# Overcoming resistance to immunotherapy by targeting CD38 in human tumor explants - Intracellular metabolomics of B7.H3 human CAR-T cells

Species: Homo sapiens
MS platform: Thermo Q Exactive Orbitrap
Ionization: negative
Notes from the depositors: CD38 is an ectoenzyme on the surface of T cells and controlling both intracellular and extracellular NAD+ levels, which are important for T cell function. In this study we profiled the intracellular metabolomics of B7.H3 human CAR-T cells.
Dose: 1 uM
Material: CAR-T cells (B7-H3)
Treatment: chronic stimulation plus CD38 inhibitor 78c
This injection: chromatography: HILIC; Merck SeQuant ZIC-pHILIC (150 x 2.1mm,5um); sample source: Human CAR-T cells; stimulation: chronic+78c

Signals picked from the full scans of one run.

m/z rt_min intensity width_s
359.025 12.83 1.2e6 13
259.045 12.83 8.3e5 15
182.993 12.83 2.8e5 14
357.010 12.85 7.8e5 14
281.051 12.85 5.6e5 10
289.020 12.85 2.1e5 23
201.004 12.85 2.0e5 11
343.030 12.85 1.8e5 14
302.928 12.87 1.8e5 276
307.064 12.89 3.4e5 14
100.985 12.93 8.1e5 37
94.993 12.93 1.7e5 39
543.949 12.95 2.5e5 18
238.967 12.97 3.5e5 23
521.982 12.99 7.5e5 17
116.978 13.03 2.0e5 19
178.957 13.05 2.0e5 20
298.020 13.05 1.9e5 20
116.987 13.07 2.1e5 25
138.965 13.10 2.5e5 19
94.993 13.10 1.8e5 10
100.985 13.14 7.9e5 107
315.035 13.14 2.0e5 34
381.031 13.16 4.6e5 15
368.925 13.16 1.8e5 31
361.041 13.28 4.3e5 14
446.903 13.28 1.7e5 33
240.053 13.32 4.3e5 12
149.027 13.32 2.1e5 11
231.014 13.40 1.3e6 13
187.996 13.40 2.4e5 11
159.030 13.42 8.4e5 12
321.046 13.42 3.9e5 14
240.870 13.42 2.0e5 26
245.030 13.42 1.9e5 20
204.999 13.44 6.5e5 18
99.009 13.44 3.6e5 32
161.009 13.50 7.9e5 27
96.977 13.52 6.6e5 109
124.988 13.56 9.4e5 12
288.949 13.56 5.4e5 78
173.009 13.56 4.8e5 86
303.035 13.56 2.1e5 18
153.112 13.60 1.5e6 18
313.004 13.60 5.9e5 90
145.098 13.60 3.7e5 18
185.009 13.60 2.8e5 17
103.003 13.60 2.5e5 27
163.025 13.60 1.9e5 139
277.020 13.62 4.2e5 17
327.077 13.64 3.7e5 19
202.983 13.66 1.7e5 22
217.035 13.68 5.2e5 15
233.030 13.68 5.2e5 13
240.051 13.74 4.3e5 13
292.977 13.76 6.9e5 13
145.014 13.76 6.8e5 15
502.012 13.76 2.4e5 12
110.024 13.76 1.7e5 18
424.036 13.76 1.7e5 13
370.955 13.78 6.0e5 17
115.003 13.78 5.1e5 17
117.019 13.78 2.8e5 60
369.959 13.78 1.7e5 15
198.988 13.83 3.4e5 17
358.880 13.83 2.8e5 262
390.981 13.87 3.8e5 150
319.030 13.87 2.0e5 32
366.927 13.91 2.1e5 86
192.069 13.99 2.3e5 12
275.040 14.01 1.7e5 47
155.947 14.05 1.9e5 202
195.086 14.07 5.0e5 18
94.993 14.07 2.4e5 59
131.082 14.09 7.7e5 18
289.020 14.09 4.7e5 15
231.014 14.11 1.0e6 13
379.206 14.11 1.7e5 14
333.046 14.15 5.3e5 66
205.094 14.15 5.0e5 19
467.140 14.15 2.7e5 168
182.109 14.15 2.1e5 18
235.078 14.15 2.1e5 20
245.087 14.15 2.0e5 20
178.059 14.15 1.8e5 19
173.957 14.17 6.8e5 204
138.093 14.17 6.3e5 18
174.954 14.17 4.7e5 202
233.924 14.19 2.2e5 199
232.924 14.23 1.5e6 201
294.179 14.23 2.6e5 308
133.014 14.23 1.7e5 77
292.891 14.25 5.0e5 194
380.905 14.31 2.0e5 268
259.009 14.35 5.1e5 13
242.961 14.36 3.2e5 277
273.025 14.36 2.7e5 18
187.024 14.36 2.0e5 13
379.051 14.38 2.3e5 57
387.020 14.54 3.3e5 15
